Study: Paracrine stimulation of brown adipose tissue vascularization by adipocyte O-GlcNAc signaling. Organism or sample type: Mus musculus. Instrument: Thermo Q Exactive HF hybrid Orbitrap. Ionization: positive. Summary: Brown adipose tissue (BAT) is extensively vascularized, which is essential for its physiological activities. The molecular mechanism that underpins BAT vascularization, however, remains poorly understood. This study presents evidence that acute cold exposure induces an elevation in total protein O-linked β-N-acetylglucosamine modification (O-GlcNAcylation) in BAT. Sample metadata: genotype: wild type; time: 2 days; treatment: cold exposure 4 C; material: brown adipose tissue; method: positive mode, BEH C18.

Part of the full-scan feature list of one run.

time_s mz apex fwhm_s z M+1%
560 272.6571 5.7e5 4 - -
560 537.7791 5.6e5 3 - -
560 302.9431 4.5e5 6 - -
560 454.3297 4.5e5 2 - -
560 124.9998 3.8e5 2 - -
560 539.3141 4.8e6 3 2 71
560 288.6333 4.7e6 4 2 28
560 130.0834 4.5e6 2 - -
560 287.1347 4.0e6 4 - -
560 524.2754 3.9e6 3 1 33
560 271.6583 3.5e6 4 2 35
560 1021.6269 2.8e6 2 1 48
560 547.3005 2.8e6 3 2 44
560 530.2908 2.0e6 3 2 71
560 548.3010 1.8e6 2 - -
560 288.6523 1.3e6 3 - -
560 130.3341 1.3e6 3 - -
560 531.3247 1.2e6 3 2 61
560 319.2244 1.2e6 4 1 17
560 538.2775 9.9e5 3 2 59
560 130.3357 9.6e5 3 - -
560 521.3624 7.0e5 3 - -
560 125.5716 6.3e5 3 - -
560 798.9798 6.3e5 2 2 66
560 1003.5793 5.2e5 4 1 59
560 125.5731 5.0e5 3 - -
560 522.3023 4.7e5 3 - -
561 130.0848 3.0e6 2 - -
561 297.2424 2.5e6 3 1 28
561 270.6236 2.2e6 4 2 34
561 289.6311 2.2e6 3 2 29
561 278.6096 1.2e6 4 2 34
561 279.2319 1.0e6 4 - -
561 314.2690 9.5e5 3 1 18
561 98.9843 6.8e5 4 - -
561 219.2110 6.6e5 3 - -
561 125.0000 5.8e5 2 - -
561 521.2670 5.1e5 4 - -
561 997.6262 3.5e6 2 1 65
561 130.0832 2.5e6 2 - -
561 527.2780 1.3e6 2 2 46
561 237.2215 1.0e6 5 1 16
561 979.5790 9.7e5 2 1 60
561 510.3017 9.5e5 3 2 94
561 525.7789 8.0e5 3 - -
561 460.2827 7.5e5 3 1 23
561 286.6356 5.3e5 3 - -
561 281.6435 4.3e5 3 - -
561 429.3187 4.3e5 4 - -
561 512.4170 4.2e5 5 - -
561 406.2675 4.0e5 4 - -
562 518.2907 4.3e6 3 2 48
562 955.5785 3.9e6 2 1 58
562 266.1113 3.4e6 3 - -
562 497.2670 3.1e6 3 2 50
562 505.2533 2.0e6 2 2 52
562 526.2769 1.9e6 3 2 46
562 267.6099 1.9e6 3 2 29
562 119.5716 1.9e6 2 - -
562 119.5730 1.4e6 2 - -
562 612.3293 1.1e6 3 - -
562 509.2676 7.8e5 2 - -
562 337.2737 7.6e5 3 - -
562 516.3095 7.4e5 3 - -
562 504.7551 6.9e5 2 - -
562 489.2781 6.1e5 2 - -
562 468.3898 6.0e5 3 - -
562 517.2530 5.2e5 2 - -
562 380.3372 5.2e5 3 - -
562 119.8224 4.9e5 2 - -
562 385.2439 4.8e5 2 - -
562 473.1981 4.6e5 2 - -
562 265.6121 4.6e5 2 - -
562 267.6289 4.4e5 3 - -
562 273.1824 4.2e5 2 - -
562 424.3633 4.1e5 5 - -
562 119.8238 3.6e5 2 - -
562 250.6349 2.6e6 3 2 27
562 321.2426 1.1e6 3 1 17
562 268.6077 8.2e5 3 - -
562 261.2213 8.1e5 8 1 27
562 265.1476 7.4e5 2 - -
562 227.2008 6.7e5 3 - -
562 266.2480 5.1e5 4 - -
562 251.6337 3.6e5 3 - -
562 313.1458 3.2e5 3 - -
563 303.2530 4.0e6 2 1 19
563 285.2424 1.9e6 2 - -
563 353.2686 1.3e6 3 1 23
563 242.2480 1.2e6 3 - -
563 320.2795 1.1e6 3 - -
563 370.2952 8.9e5 3 - -
563 492.3093 7.0e5 3 - -
563 336.3261 7.0e5 3 - -
563 588.3302 5.0e5 2 - -
563 546.3566 3.1e6 3 1 30
563 300.2298 3.0e6 4 1 18
563 375.2506 1.9e6 3 1 18
563 292.6548 5.3e5 2 - -
563 436.2825 5.2e5 3 - -
563 352.3210 5.0e5 3 - -
563 255.2321 5.0e5 3 - -
563 299.3057 3.9e5 4 - -
563 353.2492 3.7e5 3 - -
563 211.2059 3.5e5 3 - -
564 508.3406 1.5e6 3 1 29
564 507.4894 5.2e5 4 - -
564 338.2002 4.5e5 4 - -
564 139.9634 4.1e5 14 - -
564 254.2550 4.1e5 4 - -
564 570.3559 3.3e6 3 1 29
564 275.6332 1.6e6 3 2 31
564 296.1464 1.4e6 3 2 21
564 275.1347 9.9e5 3 - -
564 504.3094 9.5e5 3 - -
564 304.6548 9.3e5 2 - -
564 184.0735 7.3e5 3 - -
564 564.3302 6.7e5 2 - -
564 592.3382 6.5e5 3 - -
564 275.6713 5.4e5 3 - -
564 297.1466 5.3e5 3 - -
564 276.6333 5.1e5 2 - -
564 268.6636 4.7e5 3 - -
564 295.6479 3.7e5 3 - -
565 277.2162 1.4e6 3 1 22
565 299.1981 1.0e6 3 - -
565 466.2933 8.6e5 3 1 28
565 315.1631 7.8e5 2 - -
565 294.2428 7.5e5 3 - -
565 331.1355 6.7e5 2 - -
565 300.2016 3.7e5 6 - -
565 333.1359 3.6e5 2 - -
566 221.1902 8.1e5 3 - -
566 239.2007 7.9e5 3 - -
566 149.9721 3.8e5 8 - -
566 275.2581 1.8e6 3 1 15
566 283.6313 1.7e6 2 2 31
566 297.2397 1.6e6 3 - -
566 246.6236 1.3e6 2 - -
566 97.9689 1.0e6 7 - -
566 119.0191 9.9e5 8 - -
566 125.9864 9.6e5 8 - -
566 372.2896 9.2e5 2 - -
566 159.9694 9.2e5 9 - -
566 292.2845 8.6e5 3 - -
566 291.6173 8.4e5 2 - -
566 149.0124 8.4e5 7 - -
566 134.9588 8.1e5 15 - -
566 550.2915 7.1e5 2 - -
566 394.2716 6.7e5 3 - -
566 184.9858 5.9e5 15 - -
566 476.2753 5.8e5 2 - -
566 99.9353 4.8e5 9 - -
566 395.2765 4.5e5 3 - -
566 291.1189 4.1e5 2 - -
566 115.0367 4.0e5 7 - -
566 178.9851 3.9e5 8 - -
566 275.6425 3.5e5 2 - -
566 313.2736 3.5e5 3 - -
566 182.9854 3.4e5 10 - -
566 145.0348 3.2e5 5 - -
567 140.9619 2.1e6 9 - -
567 161.0123 2.0e6 6 - -
567 131.9615 2.0e6 14 - -
567 101.0085 2.0e6 15 - -
567 133.0347 1.8e6 15 1 13
567 106.0864 1.4e6 9 - -
567 172.0946 1.3e6 6 - -
567 173.9850 1.2e6 16 - -
567 145.9546 8.8e5 16 - -
567 134.9966 7.6e5 6 - -
567 164.9847 7.3e5 8 - -
567 176.9847 6.6e5 7 - -
567 341.2660 5.6e5 3 - -
567 161.9697 5.4e5 16 - -
567 177.0073 5.1e5 6 - -
567 113.9638 4.8e5 16 - -
567 88.9685 4.4e5 13 - -
567 411.2530 4.0e5 3 - -
567 336.3107 3.8e5 2 - -
567 264.2297 9.3e5 2 - -
567 127.9795 8.4e5 10 - -
567 309.2398 6.1e5 2 - -
567 348.2895 5.8e5 2 - -
567 548.3015 5.4e5 2 - -
567 370.2715 5.3e5 2 - -
567 531.2751 5.0e5 2 - -
568 346.2714 4.5e6 3 1 19
568 351.2504 3.8e6 3 1 22
568 329.2683 2.5e6 3 1 19
568 352.2457 1.9e6 4 - -
568 346.2949 1.3e6 3 - -
568 301.1410 1.1e6 8 2 39
568 269.2475 1.1e6 3 - -
568 307.2115 1.1e6 2 - -
568 347.1253 8.6e5 5 - -
568 275.1857 7.8e5 2 - -
568 300.1423 6.9e5 2 - -
568 311.2578 6.3e5 3 - -
568 194.1156 4.8e5 5 - -
568 140.0684 4.4e5 5 - -
568 291.1630 4.7e6 3 1 16
568 568.3376 3.4e6 2 1 26
568 581.5020 3.0e6 3 1 36
568 292.6546 2.6e6 3 2 30
568 306.1383 2.0e6 3 - -
568 253.2162 1.7e6 3 1 18
568 300.6408 1.7e6 3 1 26
568 275.1980 1.4e6 3 - -
568 309.1735 1.4e6 2 - -
568 512.5044 1.4e6 3 - -
568 302.2350 1.3e6 3 - -
568 323.1891 1.1e6 2 - -
568 311.1312 1.0e6 2 - -
568 235.2057 8.8e5 3 - -
568 337.1684 6.3e5 2 - -
568 297.1799 6.2e5 2 - -
568 303.2432 5.7e5 7 - -
568 293.1959 5.1e5 2 - -
568 406.7592 4.8e5 2 - -
568 210.1102 4.6e5 4 - -
568 287.2747 4.6e5 6 - -
568 432.2822 4.5e5 3 - -
568 302.2325 3.9e5 2 - -
568 302.1441 3.5e5 3 - -
569 544.3382 3.0e6 3 1 34
569 280.6545 1.6e6 3 2 35
569 302.2541 1.1e6 6 - -
569 570.3558 8.1e5 3 - -
569 288.6407 7.8e5 3 - -
569 295.2241 7.8e5 2 - -
569 280.2346 6.0e5 5 - -
569 114.0915 3.9e5 7 - -
569 393.7513 1.8e6 2 - -
569 224.2010 1.1e6 7 - -
569 280.2475 9.6e5 7 - -
569 255.2320 6.8e5 2 - -
569 271.6312 6.4e5 2 - -
569 424.2824 4.8e5 2 - -
569 311.3056 3.5e5 6 - -
570 407.2751 3.9e6 3 2 47
570 280.2561 3.6e6 7 1 28
570 280.2714 2.9e6 7 1 25
570 524.3005 2.1e6 3 - -
570 399.2863 1.3e6 3 2 44
570 277.6691 1.1e6 3 - -
570 284.1397 1.1e6 3 - -
570 184.0735 8.7e5 3 - -
570 276.6332 8.6e5 3 - -
570 297.1464 8.0e5 2 - -
570 762.9787 7.5e5 2 - -
570 285.6382 6.3e5 2 - -
570 268.6637 4.7e5 3 - -
570 306.1519 4.4e5 3 - -
570 125.0000 3.8e5 2 - -
570 554.3915 3.3e5 3 2 105
571 523.3004 4.1e6 3 2 45
571 462.2982 3.1e6 3 1 31
571 296.1463 3.0e6 3 2 30
571 528.3093 3.0e6 3 1 34
571 415.2611 2.8e6 3 2 39
571 124.0833 2.5e6 3 - -
571 124.0847 1.7e6 3 - -
571 275.1347 1.6e6 3 - -
571 507.3254 1.5e6 3 2 65
571 284.6764 1.3e6 4 2 39
571 522.8023 1.2e6 2 - -
571 414.7632 1.0e6 3 - -
571 443.3346 1.0e6 6 - -
571 546.9040 9.5e5 3 2 52
571 534.2966 8.2e5 2 - -
571 1013.6551 7.3e5 2 - -
571 526.4322 7.2e5 5 - -
571 487.3607 6.1e5 3 - -
571 507.2977 6.0e5 3 - -
571 124.3341 6.0e5 2 - -
571 294.6441 5.5e5 2 - -
571 284.6377 5.4e5 2 - -
571 302.9412 5.4e5 5 - -
571 124.3356 4.5e5 2 - -
571 570.4578 4.4e5 5 - -
571 555.8910 4.1e5 2 - -
571 274.6355 3.9e5 3 - -
571 614.4835 3.7e5 5 - -
571 163.1483 3.5e5 10 - -
571 70.0646 4.7e6 6 - -
571 184.1698 1.7e6 7 - -
571 170.1541 1.6e6 7 - -
571 156.1385 1.3e6 7 - -
571 494.2908 1.3e6 3 2 55
571 210.1854 1.1e6 7 - -
571 259.6312 1.0e6 3 - -
571 142.1228 9.8e5 7 - -
571 482.4056 9.0e5 6 1 31
571 196.1699 7.8e5 7 - -
571 91.0543 7.3e5 9 - -
571 281.2575 6.9e5 7 - -
571 410.2649 6.0e5 3 - -
571 238.2166 5.7e5 6 - -
571 149.1327 4.1e5 10 - -
571 279.9440 3.7e5 6 - -
571 312.2897 3.4e5 4 - -
572 245.2264 5.0e6 9 - -
572 476.2750 3.7e6 3 1 21
572 116.9860 3.2e6 3 - -
572 318.2192 3.0e6 7 1 21
572 337.2736 2.5e6 2 - -
572 198.1855 2.0e6 7 - -
572 255.6289 1.4e6 3 - -
572 246.6235 1.3e6 3 - -
572 275.1228 1.1e6 2 - -
572 378.2694 1.1e6 2 - -
572 70.3154 9.3e5 7 - -
572 270.2789 8.9e5 2 - -
572 70.3161 7.0e5 7 - -
572 182.1542 6.0e5 7 - -
572 399.3080 6.0e5 6 - -
572 313.2732 5.2e5 2 - -
572 179.1796 4.8e5 7 - -
572 193.1589 3.3e5 8 - -
572 70.0651 4.2e6 7 - -
572 70.0653 3.2e6 2 - -
572 168.6143 1.6e6 4 - -
572 386.2514 1.2e6 3 2 41
572 425.2661 1.1e6 2 - -
572 159.6090 8.5e5 4 - -
572 403.2840 8.4e5 2 - -
572 420.3106 7.0e5 2 - -
572 254.6097 5.8e5 3 - -
572 165.1640 5.4e5 5 - -
572 297.2789 5.3e5 3 - -
572 384.1840 4.2e5 3 - -
572 161.1326 3.9e5 9 - -
572 189.1640 3.4e5 8 - -
572 525.8807 3.3e5 2 - -
572 83.0856 3.3e5 8 - -
573 325.3211 4.5e6 4 1 19
573 364.2157 4.2e6 3 1 19
573 299.2368 3.8e6 3 2 32
573 380.1881 3.2e6 4 1 27
573 286.2712 1.7e6 4 - -
573 348.2382 1.5e6 4 1 15
573 75.5600 1.4e6 4 - -
573 379.1910 1.2e6 3 1 13
573 95.0856 1.1e6 7 - -
573 438.8652 1.0e6 3 - -
573 75.5607 1.0e6 4 - -
573 547.5204 7.9e5 2 - -
573 197.6352 7.8e5 3 - -
573 303.2441 5.9e5 4 - -
573 212.2011 5.1e5 7 - -
573 147.1170 3.7e5 9 - -
573 336.1830 3.4e5 5 - -
573 581.5020 2.8e6 3 - -
573 104.1071 1.7e6 3 - -
573 401.2663 1.6e6 2 - -
573 280.2753 1.5e6 5 - -
573 290.2452 1.5e6 3 - -
573 396.3107 1.0e6 2 - -
573 394.3526 7.1e5 6 - -
573 128.1071 6.4e5 7 - -
573 163.9877 5.7e5 4 - -
573 278.9733 5.6e5 3 - -
573 281.5620 5.4e5 7 - -
573 350.3265 4.3e5 7 - -
573 377.3261 3.7e5 5 - -
573 175.1483 3.5e5 9 - -
574 288.1423 2.4e6 3 - -
574 420.2830 2.0e6 2 - -
574 379.2841 1.4e6 2 - -
574 272.6660 1.3e6 2 2 32
574 428.2690 1.3e6 2 - -
574 438.3789 8.0e5 5 - -
574 541.3298 2.8e6 2 2 47
574 357.1511 2.1e6 3 - -
574 289.6409 2.0e6 3 - -
574 289.6599 1.9e6 3 2 22
574 341.1786 1.8e6 3 1 24
574 549.3161 1.8e6 2 1 51
574 1043.7050 1.6e6 2 - -
574 130.5871 9.9e5 3 - -
574 432.2689 9.5e5 2 - -
574 285.2212 9.3e5 2 - -
574 281.6711 8.3e5 2 - -
574 533.3411 7.4e5 2 2 87
574 130.5887 7.0e5 3 - -
574 356.1541 6.6e5 2 - -
574 290.6388 5.6e5 2 - -
574 241.2162 4.6e5 3 - -
574 327.2316 4.5e5 2 - -
575 299.2580 2.7e6 3 1 19
575 528.2922 1.2e6 2 - -
575 465.7797 1.1e6 2 - -
575 1001.6573 9.4e5 2 - -
575 410.7436 8.6e5 2 - -
575 316.2845 8.3e5 3 - -
575 359.1514 8.2e5 2 - -
575 239.2371 5.6e5 3 - -
575 458.2952 5.5e5 2 - -
575 251.6426 4.5e5 3 - -
